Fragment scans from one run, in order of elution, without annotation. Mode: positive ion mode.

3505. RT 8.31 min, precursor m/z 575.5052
#m/z (Th)  Rel. Int.
575.499  1000
95.086  392
81.071  351
67.055  229
57.071  227
109.102  215
71.086  190
83.086  171
69.071  142
85.102  129
123.117  124
97.102  108
121.101  97
93.071  91
263.238  84
239.237  79
55.055  74
135.117  73
137.133  73
107.086  63
149.133  62
320.257  44
79.055  43
321.260  42
133.102  39
161.133  33
245.227  30
293.229  28

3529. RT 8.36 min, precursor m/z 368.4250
#m/z (Th)  Rel. Int.
368.425  1000
60.081  8

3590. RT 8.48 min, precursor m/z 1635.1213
#m/z (Th)  Rel. Int.
184.073  1000
185.077  64
125.000  52

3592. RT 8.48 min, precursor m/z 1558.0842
#m/z (Th)  Rel. Int.
184.073  1000
125.000  44
778.538  32
780.554  29

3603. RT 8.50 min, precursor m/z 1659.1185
#m/z (Th)  Rel. Int.
184.073  1000
125.000  53
185.077  50
804.554  20

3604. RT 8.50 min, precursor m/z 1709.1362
#m/z (Th)  Rel. Int.
184.073  1000
125.000  60
185.077  51
854.569  31
855.576  29

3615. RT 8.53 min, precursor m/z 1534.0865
#m/z (Th)  Rel. Int.
184.073  1000
125.000  42
780.552  38
754.537  35

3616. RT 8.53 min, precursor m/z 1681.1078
#m/z (Th)  Rel. Int.
693.485  1000
643.470  897
694.488  718
146.982  668
644.474  508
767.462  398
768.464  336
817.479  324
826.535  290
818.479  277
184.073  246
876.552  240
827.540  224
877.552  187
198.089  104
621.491  89
619.468  63
622.491  57
513.237  55
550.324  55
302.159  47
489.238  40
671.502  40
617.453  35
620.476  35
131.086  35
526.329  32
802.522  28

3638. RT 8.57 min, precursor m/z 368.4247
#m/z (Th)  Rel. Int.
368.425  1000
60.081  10

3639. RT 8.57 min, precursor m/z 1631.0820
#m/z (Th)  Rel. Int.
643.470  1000
644.473  575
767.462  466
146.982  365
768.465  335
826.536  330
827.539  260
621.488  97
184.074  74
198.089  71
622.492  56
214.811  50
513.237  42
439.224  22

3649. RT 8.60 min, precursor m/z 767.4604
#m/z (Th)  Rel. Int.
643.470  1000
184.073  826
146.982  734
621.487  120
185.077  95
86.097  77
91.055  46
79.055  46
81.070  45
67.055  43
513.233  42
95.086  41
121.102  41
215.108  41
215.133  41
69.070  38
767.459  37
195.003  34
93.070  31
105.070  28
83.086  27
131.086  26
125.000  26
119.086  23
97.101  21
60.894  21
107.085  21

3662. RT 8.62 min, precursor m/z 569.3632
#m/z (Th)  Rel. Int.
60.986  1000
329.157  983
60.989  821
184.073  787
225.251  687
273.252  658
264.213  550

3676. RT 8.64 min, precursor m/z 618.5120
#m/z (Th)  Rel. Int.
88.113  1000
214.812  154
214.786  72
60.980  31
252.717  25
202.989  23
182.013  23
56.072  21
96.885  20

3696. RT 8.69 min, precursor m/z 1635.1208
#m/z (Th)  Rel. Int.
184.074  1000
125.000  53
185.077  51

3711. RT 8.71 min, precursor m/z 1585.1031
#m/z (Th)  Rel. Int.
184.073  1000
185.077  54
125.000  43

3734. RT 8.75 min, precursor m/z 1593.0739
#m/z (Th)  Rel. Int.
184.073  1000
185.077  57
125.000  54
831.573  38
830.564  29

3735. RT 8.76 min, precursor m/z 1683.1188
#m/z (Th)  Rel. Int.
669.485  1000
670.489  684
793.478  434
146.982  363
794.481  361
852.551  309
853.555  272
647.503  78
184.073  61
198.089  61
648.508  52
214.868  35
513.236  29

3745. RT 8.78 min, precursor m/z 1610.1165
#m/z (Th)  Rel. Int.
184.073  1000
125.000  44
780.554  37
830.570  35

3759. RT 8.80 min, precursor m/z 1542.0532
#m/z (Th)  Rel. Int.
184.073  1000
780.553  61
125.000  45

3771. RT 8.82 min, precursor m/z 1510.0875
#m/z (Th)  Rel. Int.
184.074  1000
730.539  47
780.556  42
125.000  37

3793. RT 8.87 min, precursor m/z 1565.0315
#m/z (Th)  Rel. Int.
184.073  1000
619.470  400
620.473  287
743.463  226
146.982  202
185.077  190
803.538  178
802.535  171
744.466  160
186.078  107
125.000  58
597.486  34
311.258  31
526.332  22
598.497  22
489.237  21

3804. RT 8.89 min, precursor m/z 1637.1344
#m/z (Th)  Rel. Int.
184.073  1000
185.077  61
125.000  50

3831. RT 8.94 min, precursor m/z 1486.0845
#m/z (Th)  Rel. Int.
184.073  1000
756.554  45
730.538  43
125.000  36

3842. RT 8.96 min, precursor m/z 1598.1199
#m/z (Th)  Rel. Int.
184.073  1000
125.000  46
806.570  36
792.554  35
198.089  22

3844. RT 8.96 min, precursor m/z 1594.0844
#m/z (Th)  Rel. Int.
184.073  1000
806.570  62
125.000  47

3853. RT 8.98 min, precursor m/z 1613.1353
#m/z (Th)  Rel. Int.
184.073  1000
185.077  53
125.000  51
806.571  36
807.571  32

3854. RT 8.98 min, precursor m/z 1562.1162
#m/z (Th)  Rel. Int.
184.073  1000
125.000  47
806.566  30
756.554  29

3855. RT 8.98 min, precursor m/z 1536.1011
#m/z (Th)  Rel. Int.
184.073  1000
125.000  37
730.536  30
806.568  29

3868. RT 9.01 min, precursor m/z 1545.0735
#m/z (Th)  Rel. Int.
184.073  1000
185.077  60
125.000  46
757.557  27
756.553  26

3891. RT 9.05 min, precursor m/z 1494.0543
#m/z (Th)  Rel. Int.
184.073  1000
756.554  72
125.000  42

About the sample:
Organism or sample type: Mus musculus
MS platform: Thermo Q Exactive HF-X Orbitrap
Run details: material: liver; extract: water/methanol/MTBE liquid-liquid partition; strain: C57BL/6J; genotype: p53 K316P mutant; method: reversed phase C18 lipidomics, positive/negative switching; chromatography: Reversed phase; Acquity BEH C18 (100 x 2.1mm, 1.7um)
Dataset: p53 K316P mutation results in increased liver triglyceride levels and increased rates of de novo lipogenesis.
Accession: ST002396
